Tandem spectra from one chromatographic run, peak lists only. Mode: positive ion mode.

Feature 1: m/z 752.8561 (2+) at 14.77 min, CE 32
peak_mz:598.895 | y:100
peak_mz:439.912 | y:58
peak_mz:599.890 | y:31
peak_mz:453.929 | y:14
peak_mz:711.820 | y:14
peak_mz:814.769 | y:14
peak_mz:440.918 | y:13
peak_mz:584.890 | y:13
peak_mz:397.905 | y:13
peak_mz:757.869 | y:12

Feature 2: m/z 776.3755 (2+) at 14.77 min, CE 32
peak_mz:598.893 | y:100
peak_mz:439.915 | y:87
peak_mz:599.896 | y:48
peak_mz:757.861 | y:45
peak_mz:584.907 | y:23
peak_mz:440.918 | y:20
peak_mz:600.892 | y:17
peak_mz:758.868 | y:17
peak_mz:612.882 | y:17
peak_mz:920.835 | y:14

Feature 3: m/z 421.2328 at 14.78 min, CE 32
peak_mz:421.227 | y:100
peak_mz:321.144 | y:27
peak_mz:146.982 | y:20
peak_mz:221.054 | y:8
peak_mz:303.957 | y:3
peak_mz:206.857 | y:3

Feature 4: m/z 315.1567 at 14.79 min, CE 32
peak_mz:301.062 | y:100
peak_mz:245.077 | y:38
peak_mz:80.948 | y:28
peak_mz:283.051 | y:24
peak_mz:285.024 | y:19
peak_mz:84.960 | y:19
peak_mz:290.736 | y:18
peak_mz:285.185 | y:18
peak_mz:62.935 | y:14

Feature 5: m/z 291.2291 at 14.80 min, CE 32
peak_mz:291.227 | y:100
peak_mz:218.868 | y:69
peak_mz:220.884 | y:31
peak_mz:249.184 | y:29
peak_mz:208.884 | y:24
peak_mz:72.938 | y:19
peak_mz:259.117 | y:18
peak_mz:219.874 | y:17
peak_mz:176.082 | y:16
peak_mz:84.960 | y:14

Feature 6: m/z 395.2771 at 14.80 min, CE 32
peak_mz:395.278 | y:100
peak_mz:80.948 | y:2
peak_mz:98.811 | y:2
peak_mz:83.555 | y:2
peak_mz:62.367 | y:1
peak_mz:86.475 | y:1
peak_mz:99.689 | y:1
peak_mz:55.576 | y:1

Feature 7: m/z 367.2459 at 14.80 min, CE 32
peak_mz:367.247 | y:100
peak_mz:335.191 | y:10
peak_mz:317.182 | y:10
peak_mz:80.948 | y:6
peak_mz:302.792 | y:5
peak_mz:248.917 | y:3

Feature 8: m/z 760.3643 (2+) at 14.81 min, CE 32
peak_mz:598.891 | y:100
peak_mz:599.892 | y:36
peak_mz:439.916 | y:36
peak_mz:757.864 | y:23
peak_mz:405.875 | y:13
peak_mz:453.927 | y:12
peak_mz:600.894 | y:12
peak_mz:435.921 | y:11
peak_mz:920.836 | y:10
peak_mz:440.918 | y:10

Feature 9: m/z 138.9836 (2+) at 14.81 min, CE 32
peak_mz:62.093 | y:100
peak_mz:50.748 | y:95

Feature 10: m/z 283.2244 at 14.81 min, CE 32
peak_mz:84.960 | y:100
peak_mz:57.070 | y:93
peak_mz:95.086 | y:88
peak_mz:171.024 | y:69
peak_mz:114.962 | y:65
peak_mz:71.086 | y:57
peak_mz:251.181 | y:57
peak_mz:69.070 | y:56
peak_mz:81.070 | y:51
peak_mz:83.086 | y:47

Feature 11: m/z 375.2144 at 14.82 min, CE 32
peak_mz:375.214 | y:100
peak_mz:326.340 | y:1
peak_mz:327.345 | y:1
peak_mz:88.075 | y:1
peak_mz:80.948 | y:1

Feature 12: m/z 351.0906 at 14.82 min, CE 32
peak_mz:351.091 | y:100
peak_mz:322.956 | y:76
peak_mz:304.943 | y:57
peak_mz:218.870 | y:54
peak_mz:202.874 | y:51
peak_mz:220.884 | y:47
peak_mz:238.013 | y:46
peak_mz:274.980 | y:16
peak_mz:258.862 | y:11
peak_mz:234.901 | y:10

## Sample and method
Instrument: Thermo Q Exactive HF-X Orbitrap
Preparation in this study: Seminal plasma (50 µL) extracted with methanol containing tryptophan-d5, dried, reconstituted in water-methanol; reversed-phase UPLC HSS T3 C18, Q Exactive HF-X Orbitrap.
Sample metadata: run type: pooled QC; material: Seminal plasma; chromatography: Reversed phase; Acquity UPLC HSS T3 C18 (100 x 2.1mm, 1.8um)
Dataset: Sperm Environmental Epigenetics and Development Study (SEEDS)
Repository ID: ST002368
